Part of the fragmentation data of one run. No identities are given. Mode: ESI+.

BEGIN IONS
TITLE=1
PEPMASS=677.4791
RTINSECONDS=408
677.4857 999
495.2662 820
439.2060 692
551.3270 550
607.3895 486
608.4027 376
383.1407 330
496.2702 299
440.2013 207
552.3307 163
365.7525 111
663.4542 102
604.3521 98
133.9858 95
248.8968 95
352.6561 95
440.0235 93
465.5547 90
119.0816 88
467.7990 84
526.3475 84
533.9042 81
262.0565 79
664.4398 79
674.3853 79
380.2938 77
211.2318 75
607.8678 75
END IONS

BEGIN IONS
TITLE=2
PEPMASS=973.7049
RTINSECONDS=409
311.2538 999
685.4307 980
686.4326 590
312.2715 376
310.2079 203
687.4288 203
219.0170 167
307.1935 159
633.7903 159
682.9249 148
303.9336 140
313.2155 129
158.9590 126
374.3092 123
65.0669 121
313.1524 121
607.3846 121
685.5573 118
310.1168 112
312.1433 112
379.1846 112
908.3790 112
287.8374 110
301.2055 110
342.1800 107
703.9886 107
310.1432 104
312.1706 104
END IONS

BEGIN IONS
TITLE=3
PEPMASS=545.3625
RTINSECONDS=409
545.3608 999
384.2162 204
109.1007 200
415.9507 161
128.9518 153
236.2535 149
288.0062 149
170.9874 145
271.2080 145
238.0189 141
418.2270 141
247.0820 133
321.2235 133
339.1823 133
329.2601 129
524.4862 129
448.9528 125
461.9629 125
375.2725 118
395.7716 114
359.7442 110
502.3177 106
306.8762 102
416.2796 90
501.3012 67
471.8543 63
353.3067 51
245.2147 39
END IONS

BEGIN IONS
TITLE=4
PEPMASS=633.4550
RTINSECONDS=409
633.4521 999
278.1780 86
326.9132 78
438.3009 78
223.1244 76
434.9613 74
603.2028 74
349.2184 69
425.8238 67
567.1502 66
264.1517 64
470.7222 64
625.3954 62
437.8427 59
536.3206 59
564.7969 59
326.1327 57
399.0330 57
586.7117 57
589.4146 54
300.1184 52
381.8907 52
434.3472 52
631.3475 52
627.3630 50
628.0063 50
234.9887 48
396.2033 48
END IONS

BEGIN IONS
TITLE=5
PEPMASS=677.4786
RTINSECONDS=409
495.2665 999
677.4803 896
439.2015 733
383.1376 512
551.3245 463
440.2060 442
607.3800 293
496.2631 291
663.4450 272
552.3471 212
608.4000 151
552.3188 144
553.3384 142
327.0766 117
147.1060 107
285.1222 102
363.1546 102
675.6780 96
664.4485 95
607.5121 93
251.0807 91
384.1741 86
387.8843 86
608.4593 84
439.1431 82
270.9294 81
525.8636 79
334.7906 77
END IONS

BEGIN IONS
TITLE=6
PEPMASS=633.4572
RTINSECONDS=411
633.4493 999
419.0331 105
233.1798 88
340.0038 83
630.7373 83
207.0553 78
590.0137 76
168.1184 75
437.2097 75
610.3752 71
290.9013 70
419.2043 70
602.8849 70
322.0622 66
217.1417 65
224.9386 65
544.1994 63
464.0698 61
629.1637 61
145.0852 60
156.9478 60
247.1696 60
403.2344 60
524.7549 60
619.1890 58
559.3373 57
216.9892 55
253.1696 55
END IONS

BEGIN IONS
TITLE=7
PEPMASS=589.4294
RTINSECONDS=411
589.4277 999
518.2282 159
525.7037 153
176.1528 140
348.2259 137
252.8846 134
222.9727 125
552.4299 125
441.1095 122
123.1136 119
293.8109 119
562.4625 119
235.2572 113
319.9014 110
587.5458 107
359.8762 101
394.7387 101
443.1978 101
294.7635 98
530.5062 95
433.7126 92
385.8290 89
393.2020 89
519.3661 89
504.8276 86
342.2461 82
463.2855 82
425.4582 79
END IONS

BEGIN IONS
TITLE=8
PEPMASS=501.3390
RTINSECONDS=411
501.3372 999
49.0794 267
353.0186 262
348.9059 238
263.1174 223
359.7101 209
379.1728 209
232.9246 194
455.3431 194
301.2503 179
435.7377 179
166.0551 175
248.8370 175
347.1645 165
361.1876 165
443.2356 160
211.0813 155
277.1365 155
484.2693 155
499.3688 150
346.9012 136
315.2408 131
397.3687 131
437.2763 126
498.3953 121
346.2232 116
208.0675 107
400.1747 107
END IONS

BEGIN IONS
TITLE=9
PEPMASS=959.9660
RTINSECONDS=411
685.4378 999
302.1964 625
297.2398 410
686.4355 389
165.1663 307
298.2043 302
247.2040 297
510.4689 292
243.9478 277
299.1519 256
190.0992 251
299.1020 241
297.1858 230
301.1539 225
300.1356 215
404.9307 215
184.8886 210
299.2064 210
300.2079 210
303.1914 210
304.3049 210
663.4207 205
428.8024 200
405.8324 195
687.4426 195
240.8954 190
400.7881 190
293.1290 184
END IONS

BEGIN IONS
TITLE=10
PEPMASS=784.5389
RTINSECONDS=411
122.0961 999
685.4353 294
686.4337 277
551.3217 243
747.4083 233
607.3672 226
123.0981 192
495.2472 192
122.9326 185
495.3283 181
440.2112 175
782.9657 168
243.0192 161
686.3721 154
380.1306 150
513.9734 150
649.0430 150
496.2745 144
685.5485 144
343.1341 140
663.4464 140
682.9037 140
252.8720 137
319.8551 137
782.5017 137
495.2790 133
124.0874 130
423.8750 127
END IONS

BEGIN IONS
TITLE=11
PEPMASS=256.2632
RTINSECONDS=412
256.2595 999
200.1037 169
132.9051 161
157.0860 158
203.0935 158
184.1100 155
145.0517 146
142.0020 141
224.1375 132
130.1160 129
91.0597 126
107.0893 123
172.1127 123
102.0915 115
116.1074 115
171.1090 115
185.1164 115
202.0709 109
144.1326 106
178.9214 106
214.2187 103
189.8605 95
151.0744 92
222.1146 89
121.1012 63
203.9084 60
231.0360 57
123.0341 49
END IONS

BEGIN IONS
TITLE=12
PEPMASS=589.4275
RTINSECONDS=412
589.4251 999
541.9962 110
203.0714 93
393.2335 87
442.8417 87
333.2664 85
506.6940 85
296.3272 81
270.2352 77
233.1585 73
194.0547 71
413.7534 71
419.8035 69
546.2582 69
406.8835 67
434.1272 67
487.3268 67
583.6157 67
299.8976 65
586.7018 65
317.2264 63
583.2839 59
497.6934 57
287.1387 55
393.1980 55
579.9767 55
325.8163 53
496.2869 51
END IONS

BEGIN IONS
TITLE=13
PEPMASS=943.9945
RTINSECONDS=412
685.4282 999
686.4420 426
279.1204 141
284.1964 137
285.1973 137
687.4455 120
589.2017 104
283.2345 102
129.9912 97
216.0667 89
286.2187 82
149.0241 80
368.1390 80
676.2573 80
285.1288 78
249.1008 73
284.2321 73
286.1917 73
689.4520 73
515.1337 71
703.4655 71
607.3597 70
684.0536 70
286.1345 68
688.4211 68
280.1419 66
445.1357 66
280.1898 64
END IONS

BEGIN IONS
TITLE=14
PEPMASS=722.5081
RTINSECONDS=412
685.4314 999
686.4347 181
495.2643 52
439.2074 46
722.5110 45
END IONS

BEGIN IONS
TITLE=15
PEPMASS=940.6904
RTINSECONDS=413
685.4285 999
686.4351 325
687.4346 159
703.4444 65
279.2174 62
685.2723 56
276.2757 52
277.1641 52
607.3696 51
571.2669 49
276.2492 47
514.6639 47
266.1804 46
607.4039 46
649.8798 46
283.1426 45
592.9130 45
613.4375 43
226.9789 41
END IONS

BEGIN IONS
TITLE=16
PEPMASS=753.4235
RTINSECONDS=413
685.4346 999
686.4464 909
696.6197 451
94.0621 413
175.1346 376
395.2133 330
291.2374 323
424.2479 323
517.5578 323
497.4448 315
576.4017 315
724.8253 315
514.3389 308
565.5679 300
687.4530 293
599.3957 285
228.1288 278
439.2095 278
613.2551 278
751.5238 278
686.5702 270
498.3508 255
531.9557 255
649.4182 255
476.1699 248
691.8947 248
691.5335 240
450.8227 233
END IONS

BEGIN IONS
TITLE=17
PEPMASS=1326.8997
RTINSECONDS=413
663.4487 999
495.2616 667
551.3267 623
607.3848 599
664.4512 397
608.3981 310
552.3289 266
496.2658 222
553.3046 176
609.4014 149
497.2797 132
585.6561 110
687.5510 110
964.8804 110
233.7332 105
319.7340 105
607.4873 105
473.0480 101
686.4374 101
205.1950 99
662.6929 99
251.0427 97
279.2578 94
465.8980 94
768.8396 94
248.1311 90
666.4436 90
407.8396 86
END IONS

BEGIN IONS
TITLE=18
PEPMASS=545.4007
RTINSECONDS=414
545.4008 999
169.0022 129
485.2160 118
515.3688 112
288.1042 105
450.1639 96
251.1280 91
489.7906 89
542.4691 89
234.8880 87
368.3454 87
406.1913 87
444.4895 87
193.1935 85
311.1129 85
424.2686 82
266.0799 80
385.4148 80
498.3599 80
267.9727 78
207.9183 76
283.2567 76
358.0550 74
364.2429 74
543.3271 67
406.1602 65
476.3265 65
495.4893 62
END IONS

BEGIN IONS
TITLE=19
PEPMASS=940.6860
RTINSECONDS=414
685.4312 999
686.4427 474
687.4340 176
278.2012 123
685.5349 119
280.1616 114
281.1669 110
274.1791 99
282.2693 94
590.7538 90
534.9670 88
278.2444 84
179.8785 81
277.0836 81
278.1249 79
396.8652 73
464.8978 73
362.6947 72
274.1396 70
275.1885 70
280.2433 68
684.5902 68
505.3645 66
279.1781 64
511.9451 64
561.9860 64
294.0431 62
622.7304 62
END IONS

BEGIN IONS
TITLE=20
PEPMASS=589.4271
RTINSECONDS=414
589.4189 999
391.2824 595
458.8623 468
295.1909 414
197.1138 393
346.7975 383
546.3707 383
489.2578 340
450.3962 330
586.8177 319
412.3944 308
507.0572 298
161.0915 266
250.1732 266
420.4237 266
545.2448 244
351.2409 213
541.4451 149
342.8430 96
79.8801 53
END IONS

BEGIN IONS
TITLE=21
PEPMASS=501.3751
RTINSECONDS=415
501.3740 999
383.9745 186
149.0120 168
248.1469 168
161.0840 151
253.2584 147
473.6892 147
498.3911 144
212.1440 140
303.0252 137
387.2536 133
160.2086 130
357.1593 130
461.3770 130
447.5244 123
499.3258 119
95.0957 116
307.0750 116
359.2047 116
305.1632 109
470.3510 109
224.9238 105
401.7492 105
433.3067 102
314.2735 91
252.1731 74
335.2315 70
426.1237 60
END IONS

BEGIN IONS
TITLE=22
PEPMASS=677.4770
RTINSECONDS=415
495.2656 999
607.3881 835
439.2039 695
551.3245 588
496.2699 399
440.2083 280
677.4820 280
383.1371 257
663.4604 185
552.3236 175
664.4589 140
327.0819 131
441.2112 122
363.1771 96
608.3901 95
307.1052 86
371.3003 84
276.1436 78
235.0009 77
299.7428 74
316.0791 74
325.1307 74
207.9470 71
299.8565 71
590.7394 71
147.1210 68
392.6932 68
325.0231 66
END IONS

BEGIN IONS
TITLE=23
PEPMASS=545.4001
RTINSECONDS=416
545.3954 999
104.0222 251
250.9073 246
415.7357 236
229.0890 230
331.2531 220
526.3842 210
530.4561 205
262.0855 195
365.1780 195
219.0848 184
273.2604 179
286.2021 174
507.3487 174
188.1368 169
307.0192 169
295.0918 164
192.7870 149
336.1103 123
456.6651 118
399.3870 108
543.4432 108
304.2495 97
345.2168 61
END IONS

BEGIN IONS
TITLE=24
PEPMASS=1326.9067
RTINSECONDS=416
607.3876 999
663.4543 907
551.3292 672
664.4567 503
495.2628 469
608.3954 343
552.3383 273
496.2843 259
685.4501 159
685.4086 145
665.4645 128
611.4086 111
608.4692 104
357.1480 97
439.2155 97
454.3289 94
609.3823 94
137.1047 89
450.0669 89
207.2101 87
598.8505 87
661.5206 85
820.0174 85
627.2684 82
264.3264 80
472.1613 80
527.0648 80
599.0161 80
END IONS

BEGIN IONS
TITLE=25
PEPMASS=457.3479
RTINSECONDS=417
457.3434 999
310.8848 192
191.0141 177
287.8103 177
163.1111 169
450.3454 169
331.2059 150
161.0940 138
261.1261 135
179.0067 123
203.1787 123
213.1220 119
381.2219 119
448.7334 119
157.0626 111
184.1127 108
428.0321 100
207.2387 96
313.1911 92
387.2730 85
241.8540 69
END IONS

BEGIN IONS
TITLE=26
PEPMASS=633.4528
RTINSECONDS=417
633.4512 999
333.7462 136
388.1509 133
564.3854 133
171.1487 127
369.1747 122
211.1305 116
369.2053 116
366.0989 113
415.2325 110
184.8934 107
257.0703 107
323.2135 107
284.8130 104
397.4601 101
123.1158 96
365.3567 96
147.1205 93
247.8836 93
346.7753 93
438.7760 93
543.4662 93
631.4224 93
241.1086 90
195.9335 87
239.1840 87
269.2481 87
585.4733 84
END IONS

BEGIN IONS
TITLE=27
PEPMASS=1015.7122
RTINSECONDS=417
685.4323 999
686.4400 429
355.2779 224
148.0006 186
682.4109 183
446.7372 163
240.9758 157
357.2419 154
466.0185 150
688.4359 150
353.2941 147
356.2270 147
678.0028 147
683.4345 144
543.2296 141
551.3125 138
354.1714 135
357.1832 131
358.3391 131
353.2390 128
353.2664 128
349.2518 125
683.8873 125
306.9110 122
129.9867 118
355.2344 118
604.4401 118
446.8087 115
END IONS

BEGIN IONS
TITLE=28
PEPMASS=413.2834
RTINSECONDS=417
147.1172 999
251.0176 757
294.0646 505
161.1370 463
302.1804 452
329.0903 452
367.2575 452
59.9892 410
309.2026 400
344.3551 400
210.1311 389
244.1717 379
306.0538 379
123.1180 368
323.0632 368
230.9665 347
340.1764 347
369.7180 347
93.9540 326
343.3112 326
371.2542 326
140.9533 316
361.1082 305
227.1770 263
177.1316 242
119.1120 168
END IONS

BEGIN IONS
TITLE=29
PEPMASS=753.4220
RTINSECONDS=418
686.4427 999
685.4343 874
607.3942 437
148.9828 240
687.4496 216
94.0852 207
255.1591 197
399.1999 197
666.3143 197
751.5179 197
96.0550 187
552.3317 187
582.3039 187
205.0697 183
306.9563 183
535.3076 183
552.9727 183
565.9326 183
648.3384 183
691.4133 183
373.7625 178
467.3169 178
559.6952 178
159.1322 168
561.2029 168
221.0807 163
687.3581 163
238.9532 159
END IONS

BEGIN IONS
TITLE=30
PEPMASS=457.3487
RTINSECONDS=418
457.3428 999
454.2693 300
132.1719 294
231.2024 255
261.2547 255
309.1081 248
151.1405 242
249.8050 242
274.8551 235
333.0775 229
261.1582 222
111.1160 202
121.1056 202
354.7784 202
419.3185 202
318.1559 196
441.4273 196
133.0957 176
251.2226 170
455.6617 163
415.2771 118
325.8703 85
END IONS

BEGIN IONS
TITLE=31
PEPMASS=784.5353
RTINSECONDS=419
122.0979 999
124.0894 215
686.4443 172
685.4316 138
123.0936 129
125.0914 95
108.0761 91
121.9196 88
439.2009 86
45.9882 84
653.9810 81
226.9520 79
617.5953 79
687.4312 79
663.1953 75
204.1529 73
608.4059 73
713.9407 73
309.0486 70
773.7593 70
307.0923 68
97.8579 66
276.0244 66
553.3238 66
663.4528 66
279.1547 64
440.2006 64
613.5856 64
END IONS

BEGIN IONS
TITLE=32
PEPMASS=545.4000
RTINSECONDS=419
545.4015 999
486.5101 126
349.1923 98
331.8908 94
478.8448 90
406.3137 88
445.2786 88
475.1760 88
511.8684 88
210.0387 86
117.0703 84
307.8531 84
225.2252 82
301.1433 82
395.4746 82
375.1761 78
455.3389 76
239.0086 74
243.2147 72
449.5053 72
244.8564 68
252.0087 68
433.9531 68
543.3965 68
476.6827 66
482.7726 66
413.3366 64
542.2141 64
END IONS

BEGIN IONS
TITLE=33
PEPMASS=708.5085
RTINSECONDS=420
439.1998 999
495.2660 955
440.2089 744
496.2710 721
608.3864 699
607.3981 560
551.3340 483
608.4432 372
311.9525 344
664.4554 339
263.2402 322
383.1408 322
416.1699 305
552.3382 294
705.5381 289
301.2089 283
331.2711 272
706.4244 255
252.8752 250
553.3303 250
283.2532 239
349.9179 233
391.3335 228
414.6770 228
705.4414 228
656.2990 222
441.1962 216
508.0077 216
END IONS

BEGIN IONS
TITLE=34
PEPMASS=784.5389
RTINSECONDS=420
122.0967 999
607.3881 411
123.0976 253
495.2742 241
685.4103 220
439.2045 173
747.4147 153
677.5105 147
685.4490 147
686.4344 147
558.7868 144
107.0749 135
687.4523 129
383.1506 126
384.1459 126
383.0856 123
608.3904 120
306.9005 118
553.2629 118
124.0897 115
765.4178 115
781.4993 115
496.2709 112
513.2383 112
568.3547 112
447.3558 109
243.9385 106
686.4879 106
END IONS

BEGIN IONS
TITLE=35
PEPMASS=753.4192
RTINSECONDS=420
685.4380 999
686.4475 321
687.4294 252
525.8772 214
489.9535 204
554.8699 187
662.4743 162
328.0332 159
359.2686 156
439.1804 156
683.6738 149
495.2631 138
215.1111 135
434.8450 135
608.2431 135
751.3904 135
496.2426 131
563.7236 128
547.1472 124
751.4504 124
577.2910 121
691.9158 121
303.1498 118
582.5537 118
720.3741 118
745.3685 118
536.3350 114
751.4941 114
END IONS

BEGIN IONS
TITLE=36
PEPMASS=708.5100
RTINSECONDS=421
495.2599 999
439.2043 660
551.3265 612
607.3791 585
669.4667 348
383.1360 312
440.1993 290
552.3321 290
687.4827 277
663.4631 273
496.2663 260
487.3883 251
307.1201 242
380.2469 233
454.1758 233
553.3376 229
708.4999 229
684.4231 216
128.9562 207
592.8209 207
664.5078 207
664.3795 202
233.1706 198
535.3350 194
549.8411 189
665.3084 189
288.9356 185
311.2953 185
END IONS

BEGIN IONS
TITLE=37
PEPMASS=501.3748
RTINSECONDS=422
501.3741 999
185.8912 152
250.1573 149
240.1699 131
266.7326 131
499.3508 128
499.3889 116
292.8734 113
325.2991 107
243.0470 104
360.9341 104
393.4742 104
480.8719 104
179.1397 101
331.2672 101
441.2013 101
483.8067 101
158.9614 98
425.0681 98
393.2728 83
360.8055 80
300.2078 74
453.4337 74
229.1882 65
298.8575 30
END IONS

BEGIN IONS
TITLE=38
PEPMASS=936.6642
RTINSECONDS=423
274.2146 999
275.2193 309
685.4317 150
912.9429 85
272.1833 83
277.1861 80
270.2208 79
274.1761 71
276.2097 71
92.0499 70
214.9505 70
114.8839 69
275.1454 69
705.5679 69
273.1763 67
273.1253 66
275.0958 66
270.2581 64
686.3875 64
243.3015 63
739.2026 63
271.0996 61
275.0694 61
310.2112 61
160.1203 60
175.9758 60
229.1219 58
687.4327 58
END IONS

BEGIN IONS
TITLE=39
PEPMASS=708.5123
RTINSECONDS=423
495.2690 999
439.2097 646
551.3198 602
383.1474 572
496.2673 506
607.3809 471
608.4068 345
354.1711 266
552.3318 266
687.4737 253
664.4696 244
688.4835 236
440.4073 222
663.4574 214
440.2013 205
705.4092 205
408.1973 201
434.1187 201
296.9475 188
327.0857 188
648.3229 188
191.0773 179
319.1541 179
363.1693 179
553.3358 179
554.3212 179
629.6628 179
706.4563 179
END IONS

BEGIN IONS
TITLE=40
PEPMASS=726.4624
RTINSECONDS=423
685.4318 999
686.4366 397
687.4406 128
END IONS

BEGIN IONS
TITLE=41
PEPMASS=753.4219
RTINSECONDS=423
685.4301 999
686.4349 441
495.2586 239
647.4363 189
687.4642 175
691.9207 151
662.4233 117
368.3381 114
115.0781 112
251.0521 112
390.8098 112
94.0640 109
295.1189 109
326.9597 109
219.0698 106
509.5473 106
688.4226 104
594.2269 101
628.4248 101
659.1366 101
693.4032 98
552.1815 96
423.9486 93
712.9356 93
750.4846 93
440.2194 90
664.4256 90
688.4619 90
END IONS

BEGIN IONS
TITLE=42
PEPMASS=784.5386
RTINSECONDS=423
122.0974 999
123.0951 272
495.2679 253
685.4310 216
124.0910 152
107.0763 120
607.3640 114
124.0716 104
99.0527 98
440.2277 96
90.8793 93
118.1256 93
765.4404 93
120.1088 91
123.0076 87
551.3391 87
76.9981 85
348.2035 85
439.2136 83
685.5132 83
608.3887 81
549.2625 79
781.0241 79
700.4069 77
552.3248 71
686.4366 71
733.2191 71
270.2777 69
END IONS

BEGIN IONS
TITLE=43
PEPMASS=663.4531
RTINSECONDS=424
495.2648 999
439.2024 783
383.1405 668
551.3273 426
496.2679 380
327.0783 316
440.2054 222
552.3293 167
384.1400 143
607.3867 127
251.0474 110
497.2690 75
307.1066 75
328.0824 67
608.3891 64
147.1169 63
END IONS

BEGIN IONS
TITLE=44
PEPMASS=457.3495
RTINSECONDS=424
457.3532 999
423.5103 150
250.8630 144
184.8858 138
398.4446 132
198.1265 129
199.0830 123
215.1431 120
168.0642 107
388.8255 107
142.1609 104
355.1870 98
417.7425 98
247.1101 95
373.8586 95
177.1765 92
301.1328 89
343.3553 86
357.7234 86
258.9820 37
END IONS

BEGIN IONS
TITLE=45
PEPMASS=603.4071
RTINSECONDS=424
603.4077 999
520.2781 247
115.0739 237
205.0439 228
278.2110 218
359.2610 218
538.4803 203
525.1242 198
223.1065 193
121.0990 188
557.9683 188
585.3768 183
360.7980 173
452.2014 173
164.1141 168
481.2081 168
388.9903 163
601.5660 163
253.1632 153
216.8426 148
348.3224 134
284.9843 124
313.0184 124
263.1432 119
470.8990 109
357.9795 104
223.0202 99
551.5600 99
END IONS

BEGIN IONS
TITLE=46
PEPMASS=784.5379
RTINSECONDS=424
122.0976 999
495.2650 455
439.2010 321
106.0660 273
123.0979 262
551.3233 254
685.4373 246
124.0881 240
99.1181 173
568.8101 173
344.8358 165
687.4309 159
108.0802 148
663.4257 148
783.0012 142
780.5671 140
584.3755 134
184.8912 128
440.2028 128
523.3015 128
527.6814 128
607.3730 126
478.2438 123
479.3369 123
544.2272 123
765.4048 123
127.0848 117
307.1794 114
END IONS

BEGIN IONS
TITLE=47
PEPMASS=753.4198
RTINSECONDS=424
685.4331 999
686.4368 643
687.4401 332
263.0980 236
713.9937 198
162.9281 188
495.2560 185
120.0827 171
685.0222 157
409.0422 154
723.3972 154
495.3030 150
417.1651 144
688.4854 144
439.2027 140
692.4033 133
734.4701 133
129.9844 130
253.1378 130
549.3232 130
253.9333 127
552.3362 127
605.4189 127
666.3305 127
184.8885 123
226.9669 123
693.9064 123
705.8588 123
END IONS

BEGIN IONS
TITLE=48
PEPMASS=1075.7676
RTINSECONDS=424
413.3221 999
414.3322 459
685.4301 187
686.4379 134
413.2652 100
412.4548 70
397.4361 64
412.7661 63
413.2231 63
412.0345 61
414.4500 61
408.3944 60
412.5073 60
347.2682 57
220.9297 55
400.3698 55
401.2504 55
415.4335 55
673.8629 54
158.9690 53
289.9278 53
325.2132 53
327.1577 53
365.2994 53
294.1487 51
392.2829 50
412.2356 50
412.2850 50
END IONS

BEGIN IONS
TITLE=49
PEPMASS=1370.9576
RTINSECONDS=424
664.4507 999
663.4573 979
551.3286 704
607.3946 704
708.4992 445
608.3930 312
552.3414 300
709.5083 266
665.4624 217
685.4224 191
710.5164 191
495.2641 188
496.2735 188
282.2792 185
495.2536 185
561.6320 170
239.0362 167
299.6805 156
686.4867 156
608.5031 153
609.4070 153
703.3772 144
491.2892 139
573.7813 136
663.2976 133
383.1283 130
315.6615 127
901.2839 127
END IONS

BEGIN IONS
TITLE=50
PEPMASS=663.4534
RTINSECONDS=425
495.2658 999
383.1401 678
439.2035 661
551.3287 369
496.2694 272
440.2067 266
327.0786 260
384.1452 203
552.3289 146
607.3893 131
608.3940 59
441.2086 53
328.0803 52
497.2726 50
307.1089 46
251.0444 42
END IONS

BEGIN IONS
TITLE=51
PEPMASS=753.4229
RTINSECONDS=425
685.4330 999
686.4412 667
687.4323 406
751.4820 274
648.4292 264
439.1843 245
692.4084 180
94.0670 168
176.1448 168
423.1825 161
219.1346 148
740.3664 148
384.1534 145
551.3246 145
579.7848 145
693.4030 145
751.5481 145
495.3781 142
720.3522 142
466.1212 139
666.3148 132
604.7626 129
649.4230 129
446.9977 126
482.3219 122
212.9620 119
495.2720 119
647.3957 119
END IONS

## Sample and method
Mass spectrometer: maXis
Run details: extract: methanol; dose: 10 µM; run type: standard
Title: NIH Pharmacologically Active Library
MassIVE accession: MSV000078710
